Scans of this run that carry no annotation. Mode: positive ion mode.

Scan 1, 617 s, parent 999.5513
# m/z	intensidade
226.947	0.03
337.104	1.00
338.109	0.21
339.110	0.03
685.362	0.02
685.436	0.17
686.443	0.08
999.558	0.02

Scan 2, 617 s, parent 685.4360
# m/z	intensidade
685.436	1.00

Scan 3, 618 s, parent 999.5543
# m/z	intensidade
226.948	0.03
337.104	1.00
338.105	0.18
339.108	0.04
685.439	0.16
686.438	0.07
687.440	0.03
999.556	0.02

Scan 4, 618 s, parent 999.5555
# m/z	intensidade
226.951	0.03
337.104	1.00
338.107	0.21
339.109	0.03
430.915	0.01
685.437	0.17
686.437	0.06
687.442	0.01
999.551	0.03

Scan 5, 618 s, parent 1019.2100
# m/z	intensidade
81.034	0.02
158.960	0.01
226.953	0.05
337.106	0.01
341.201	0.01
355.283	0.03
356.289	0.01
362.242	0.02
362.925	0.02
498.901	0.01
524.277	0.01
542.909	0.01
795.534	0.01
890.852	0.01
911.622	0.01
924.144	0.01
952.115	0.01
969.656	0.02
989.167	0.01
989.640	0.01
992.964	0.01
994.685	0.03
995.202	0.02
995.695	0.05
996.192	0.01
1015.223	0.01
1015.718	0.01
1016.232	0.03
1016.712	0.03
1017.247	0.02
1017.527	0.02
1017.614	0.05
1017.683	0.39
1019.209	1.00

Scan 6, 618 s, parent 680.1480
# m/z	intensidade
117.094	0.13
158.965	0.21
175.130	0.20
226.951	0.19
267.176	0.21
305.874	0.14
337.108	0.47
351.230	0.16
365.137	1.00
366.138	0.33
371.243	0.15
383.143	0.09
389.243	0.16
404.906	0.11
409.267	0.12
438.286	0.19
439.198	0.13
447.295	0.16
467.311	0.11
467.809	0.21
495.263	0.20
525.358	0.13
551.328	0.18
554.374	0.13
563.363	0.10
573.370	0.10
607.393	0.20
608.398	0.15
663.456	0.51
664.458	0.42
665.461	0.11
676.457	0.13
676.795	0.11
677.125	0.14
677.411	0.92
678.414	0.21

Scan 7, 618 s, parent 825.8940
# m/z	intensidade
158.964	0.13
164.145	0.25
165.121	0.08
166.097	0.07
200.960	0.06
216.923	0.10
226.953	0.29
253.881	0.07
269.991	0.05
377.143	0.05
556.856	0.06
686.440	0.36
686.815	0.10
687.448	0.12
783.742	0.06
794.914	0.05
797.982	0.05
802.524	0.06
802.803	0.08
802.896	1.00
803.150	0.11
803.225	0.94
803.558	0.77
803.889	0.43
804.243	0.22
804.553	0.09
808.557	0.08
821.552	0.10
821.604	0.07
821.876	0.08
822.061	0.10
822.227	0.23
822.881	0.06
823.542	0.13
823.596	0.07
823.680	0.05

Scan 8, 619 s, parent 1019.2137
# m/z	intensidade
87.049	0.01
158.963	0.02
226.955	0.04
242.945	0.01
268.962	0.01
355.285	0.01
362.927	0.01
420.884	0.01
430.933	0.01
561.367	0.01
566.872	0.01
621.434	0.02
681.473	0.01
685.436	0.02
687.445	0.01
861.808	0.01
952.028	0.01
969.658	0.01
969.926	0.01
989.152	0.01
994.658	0.02
994.700	0.03
995.186	0.02
1009.630	0.01
1012.841	0.01
1015.215	0.02
1015.730	0.02
1016.036	0.01
1016.224	0.04
1016.572	0.01
1016.735	0.02
1017.096	0.01
1017.217	0.03
1017.476	0.01
1017.686	0.25
1019.214	1.00

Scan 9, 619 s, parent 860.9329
# m/z	intensidade
117.093	0.04
158.964	0.08
201.074	0.07
216.922	0.05
226.951	0.18
312.144	0.04
352.889	0.05
420.979	0.04
423.757	0.04
430.922	0.05
447.297	0.06
544.000	0.04
554.880	0.04
556.864	0.06
580.440	0.04
581.416	0.04
583.423	0.05
641.933	0.04
686.824	0.04
692.842	0.05
700.191	0.04
739.173	0.04
802.887	0.17
803.221	0.10
803.569	0.10
803.869	0.06
804.232	0.07
813.430	0.04
837.076	0.04
841.565	0.04
841.900	0.07
857.568	0.05
857.672	0.04
858.594	0.07
859.278	0.06
860.935	1.00

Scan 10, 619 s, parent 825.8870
# m/z	intensidade
158.958	0.05
164.142	0.05
196.104	0.04
216.923	0.04
226.954	0.20
352.819	0.04
352.894	0.07
429.285	0.04
430.922	0.04
479.306	0.04
686.468	0.09
687.453	0.04
771.729	0.04
799.795	0.04
802.213	0.04
802.531	0.05
802.600	0.04
802.886	0.81
802.991	0.04
803.228	1.00
803.353	0.04
803.562	0.57
803.892	0.35
804.191	0.05
804.230	0.07
804.558	0.05
809.140	0.04
821.900	0.05
822.164	0.04
822.222	0.05
822.554	0.08
822.896	0.09
823.028	0.05
823.229	0.04
823.543	0.24
823.671	0.04

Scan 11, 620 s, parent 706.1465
# m/z	intensidade
158.965	0.26
162.999	0.05
203.068	0.05
226.951	1.00
227.952	0.08
362.923	0.22
365.135	0.28
371.897	0.06
430.913	0.62
431.911	0.09
447.296	0.05
498.901	0.14
499.898	0.06
507.216	0.05
566.896	0.09
686.102	0.09
686.135	0.06
686.455	0.14
686.747	0.16
686.805	0.72
686.869	0.07
687.010	0.07
687.067	0.05
687.137	0.95
687.402	0.08
687.478	0.56
687.819	0.18
688.250	0.07
702.712	0.06
703.474	0.05
703.565	0.06
703.807	0.07
704.464	0.13
706.147	0.58

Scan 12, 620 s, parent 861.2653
# m/z	intensidade
200.949	0.03
217.079	0.05
226.951	0.15
294.945	0.05
352.884	0.05
362.911	0.04
420.882	0.03
456.837	0.03
467.309	0.03
556.865	0.04
728.872	0.03
733.523	0.04
784.202	0.03
797.538	0.05
802.378	0.03
802.571	0.05
802.883	0.13
803.227	0.13
803.549	0.16
803.752	0.03
803.803	0.03
803.892	0.04
804.219	0.05
817.562	0.04
836.245	0.03
843.253	0.03
854.240	0.04
856.275	0.04
857.659	0.04
858.567	0.08
859.587	0.04
861.265	1.00

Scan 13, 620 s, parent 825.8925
# m/z	intensidade
135.005	0.04
164.144	0.13
166.094	0.05
216.925	0.05
226.951	0.11
352.900	0.06
420.890	0.07
431.731	0.04
488.891	0.05
498.900	0.04
556.858	0.07
685.439	0.04
686.416	0.05
687.146	0.04
797.724	0.04
802.544	0.12
802.814	0.05
802.881	0.56
803.138	0.07
803.222	1.00
803.558	0.76
803.887	0.37
804.228	0.27
804.552	0.04
804.605	0.05
804.875	0.04
807.551	0.04
809.059	0.04
821.542	0.10
821.887	0.21
822.219	0.07
822.521	0.15
822.597	0.04
822.899	0.07
823.223	0.05
823.536	0.16

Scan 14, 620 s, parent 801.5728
# m/z	intensidade
136.112	0.48
158.965	0.27
226.952	1.00
305.876	0.12
314.199	0.12
362.928	0.31
387.227	0.13
389.258	0.13
430.911	0.33
498.904	0.39
505.332	0.11
506.341	0.11
525.356	0.18
612.395	0.14
737.521	0.11
750.713	0.11
783.525	0.11
783.877	0.20
795.560	0.14
797.292	0.11
797.539	0.26
797.691	0.22
798.061	0.14
798.189	0.19

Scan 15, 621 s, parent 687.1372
# m/z	intensidade
186.130	0.01
226.953	0.01
267.176	0.01
305.865	0.01
371.239	0.01
429.280	0.01
563.369	0.01
679.456	0.01
684.462	0.01
685.148	0.01
685.434	0.75
687.137	1.00

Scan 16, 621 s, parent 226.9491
# m/z	intensidade
87.045	0.01
90.976	1.00
97.092	0.02
111.116	0.01
116.978	0.02
132.002	0.01
158.963	0.25
167.178	0.01
184.208	0.01
185.214	0.02

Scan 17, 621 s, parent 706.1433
# m/z	intensidade
90.976	0.04
158.962	0.22
200.954	0.06
226.950	1.00
227.955	0.04
270.308	0.04
294.949	0.04
337.100	0.04
362.926	0.24
365.132	0.14
430.912	0.60
498.900	0.10
506.942	0.04
566.884	0.08
567.881	0.05
651.682	0.04
670.475	0.04
686.447	0.05
686.804	0.77
687.138	0.47
687.471	0.45
687.806	0.21
688.146	0.05
689.467	0.05
690.794	0.04
703.514	0.04
704.134	0.05
704.480	0.10
706.144	0.65

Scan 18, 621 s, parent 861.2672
# m/z	intensidade
158.967	0.08
200.951	0.03
226.907	0.04
226.951	0.25
236.998	0.03
252.973	0.03
268.970	0.03
302.216	0.03
305.288	0.03
362.924	0.05
497.829	0.03
556.857	0.05
557.886	0.03
561.368	0.03
626.860	0.03
671.454	0.03
802.901	0.14
803.224	0.15
803.567	0.06
803.901	0.10
805.105	0.03
816.058	0.04
852.748	0.04
857.362	0.03
857.552	0.04
858.072	0.03
858.490	0.03
858.585	0.09
858.659	0.04
859.098	0.03
859.262	0.04
859.620	0.05
859.701	0.05
861.262	1.00

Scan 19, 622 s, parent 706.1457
# m/z	intensidade
90.975	0.14
158.964	0.31
200.123	0.06
200.949	0.09
226.950	1.00
227.953	0.05
294.933	0.06
298.971	0.05
362.925	0.36
365.136	0.16
367.131	0.05
430.866	0.05
430.912	0.51
431.913	0.06
435.000	0.05
447.894	0.05
498.899	0.22
499.894	0.07
502.937	0.05
566.888	0.05
682.116	0.05
686.123	0.06
686.384	0.05
686.804	0.40
687.142	0.28
687.467	0.30
687.805	0.15
690.165	0.05
703.390	0.06
703.516	0.07
704.165	0.08
704.455	0.07
706.143	0.99

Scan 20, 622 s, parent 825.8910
# m/z	intensidade
158.961	0.08
164.146	0.06
203.113	0.05
226.950	0.17
230.985	0.04
302.962	0.03
352.899	0.05
353.105	0.03
362.917	0.04
420.882	0.04
566.884	0.04
654.912	0.03
674.186	0.04
687.125	0.05
796.181	0.04
802.885	0.58
803.127	0.05
803.219	1.00
803.554	0.65
803.772	0.05
803.885	0.26
804.239	0.16
804.542	0.05
804.580	0.05
804.892	0.05
806.021	0.03
806.849	0.04
807.927	0.03
809.363	0.04
809.530	0.04
810.200	0.03
821.880	0.16
822.233	0.16
822.568	0.11
822.841	0.08
823.539	0.17

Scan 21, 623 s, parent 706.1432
# m/z	intensidade
87.044	0.05
90.976	0.10
158.964	0.24
200.949	0.04
226.951	1.00
227.952	0.05
298.974	0.07
337.113	0.05
362.923	0.23
365.133	0.36
430.909	0.45
431.916	0.08
498.901	0.13
566.880	0.08
609.100	0.04
649.545	0.04
669.448	0.06
686.449	0.08
686.628	0.04
686.800	0.42
687.139	0.55
687.470	0.25
687.813	0.07
688.157	0.05
688.223	0.05
702.733	0.06
703.825	0.05
704.154	0.09
704.471	0.09
706.146	0.98

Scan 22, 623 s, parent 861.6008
# m/z	intensidade
158.963	0.10
226.952	0.28
252.875	0.04
362.917	0.05
380.243	0.06
420.882	0.04
547.350	0.04
556.846	0.05
610.933	0.04
612.288	0.05
612.417	0.04
641.427	0.05
686.785	0.05
725.823	0.05
756.998	0.05
758.831	0.04
759.386	0.05
784.536	0.04
793.512	0.05
802.878	0.12
803.225	0.35
803.559	0.29
803.892	0.14
804.568	0.05
815.919	0.05
818.148	0.04
840.888	0.04
846.571	0.04
847.931	0.04
857.644	0.04
858.060	0.08
858.610	0.06
859.435	0.04
859.610	0.08
859.701	0.06
861.595	1.00

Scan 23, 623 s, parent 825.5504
# m/z	intensidade
158.965	0.04
216.923	0.05
226.948	0.26
235.160	0.04
352.898	0.08
430.918	0.05
487.246	0.04
487.329	0.04
621.412	0.05
685.437	0.04
686.796	0.05
687.492	0.06
757.118	0.05
798.761	0.04
802.199	0.09
802.527	0.08
802.887	1.00
802.969	0.08
803.114	0.07
803.218	0.96
803.556	0.98
803.886	0.33
804.225	0.23
804.559	0.10
804.920	0.04
805.319	0.04
818.435	0.04
821.548	0.21
821.887	0.23
822.041	0.04
822.226	0.16
822.566	0.19
822.897	0.08
823.067	0.04
823.532	0.11
823.700	0.04

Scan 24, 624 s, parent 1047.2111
# m/z	intensidade
90.974	0.07
158.967	0.13
216.920	0.05
226.923	0.05
226.951	0.43
294.936	0.06
298.971	0.05
318.010	0.06
336.922	0.04
337.096	0.04
352.896	0.10
353.258	0.04
362.926	0.18
388.862	0.04
430.916	0.20
431.919	0.05
472.875	0.04
498.905	0.04
502.173	0.04
566.890	0.10
635.884	0.05
838.865	0.05
910.819	0.04
941.465	0.04
1018.199	0.06
1018.704	0.08
1019.205	0.07
1019.710	0.05
1023.689	0.11
1024.199	0.10
1024.719	0.06
1044.224	0.07
1044.687	0.04
1044.750	0.11
1044.866	0.05
1047.204	1.00

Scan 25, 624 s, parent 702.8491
# m/z	intensidade
87.046	0.08
131.089	0.04
158.964	0.32
226.950	1.00
294.934	0.09
362.926	0.15
363.925	0.05
430.822	0.07
430.914	0.60
431.907	0.05
435.197	0.05
441.907	0.05
447.305	0.05
496.342	0.06
498.898	0.11
499.903	0.05
502.329	0.05
554.881	0.04
566.887	0.09
583.396	0.06
621.528	0.05
638.737	0.05
647.420	0.05
669.450	0.06
669.922	0.07
686.815	0.06
690.140	0.07
690.474	0.09
698.951	0.19
699.482	0.31
699.967	0.07
700.472	0.12
701.119	0.05

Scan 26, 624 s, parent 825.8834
# m/z	intensidade
158.963	0.04
216.921	0.03
226.953	0.08
265.961	0.04
296.992	0.03
344.792	0.04
442.346	0.03
474.306	0.03
558.126	0.04
745.192	0.05
749.596	0.06
762.583	0.04
770.540	0.04
773.202	0.04
801.714	0.04
802.888	0.85
802.971	0.04
803.222	1.00
803.479	0.05
803.559	0.95
803.824	0.06
803.894	0.39
804.045	0.05
804.228	0.16
804.280	0.06
804.557	0.08
809.736	0.04
818.895	0.04
821.560	0.07
821.892	0.22
822.215	0.16
822.324	0.04
822.565	0.19
822.842	0.04
822.925	0.04
823.536	0.15

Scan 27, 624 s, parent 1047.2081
# m/z	intensidade
87.044	0.03
89.892	0.03
90.977	0.05
95.044	0.02
158.963	0.08
226.950	0.28
261.108	0.03
268.963	0.02
337.108	0.06
362.918	0.06
430.910	0.12
430.944	0.03
475.212	0.04
494.932	0.02
498.896	0.03
582.887	0.03
634.904	0.03
702.880	0.04
762.709	0.02
768.528	0.03
770.854	0.03
806.067	0.03
906.826	0.04
936.024	0.03
967.201	0.03
1000.687	0.03
1011.020	0.02
1014.182	0.03
1017.692	0.03
1018.157	0.04
1019.191	0.05
1023.687	0.04
1024.196	0.06
1036.118	0.03
1044.728	0.08
1047.206	1.00

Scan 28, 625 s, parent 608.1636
# m/z	intensidade
90.975	0.27
99.082	0.10
200.953	0.25
216.915	0.11
226.949	0.39
265.963	0.25
283.263	0.09
290.108	0.09
325.326	0.09
336.925	0.21
337.104	0.29
343.867	0.12
344.026	0.09
362.919	0.10
404.916	0.10
409.062	0.11
416.300	0.16
472.916	0.13
499.941	0.14
550.305	0.13
552.241	0.11
604.870	0.13
605.404	0.37
606.411	0.16
608.165	1.00

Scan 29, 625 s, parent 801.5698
# m/z	intensidade
140.145	0.14
157.103	0.14
158.965	0.20
226.952	1.00
362.929	0.25
430.909	0.31
447.280	0.14
498.898	0.36
525.353	0.21
528.991	0.13
545.367	0.18
561.364	0.15
737.504	0.17
793.718	0.14
797.299	0.17
797.522	0.20
797.571	0.16
797.849	0.15
797.926	0.14
798.892	0.17
799.547	0.19
801.568	0.68

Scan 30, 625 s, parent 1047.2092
# m/z	intensidade
87.039	0.03
192.929	0.03
226.922	0.03
226.952	0.35
228.957	0.03
337.108	0.03
352.901	0.03
362.924	0.13
385.196	0.04
430.912	0.17
432.912	0.03
457.283	0.03
492.766	0.03
566.893	0.04
621.944	0.03
635.414	0.04
675.409	0.03
760.434	0.03
770.853	0.03
771.850	0.03
861.927	0.03
880.918	0.03
898.297	0.03
1002.456	0.03
1006.194	0.03
1018.214	0.05
1018.701	0.03
1019.206	0.06
1023.687	0.05
1024.208	0.13
1024.713	0.06
1025.216	0.04
1044.229	0.09
1044.740	0.07
1045.196	0.03
1047.208	1.00

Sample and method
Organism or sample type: Homo sapiens
Instrument: maXis
This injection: material: feces
Project: Danone fermentation study
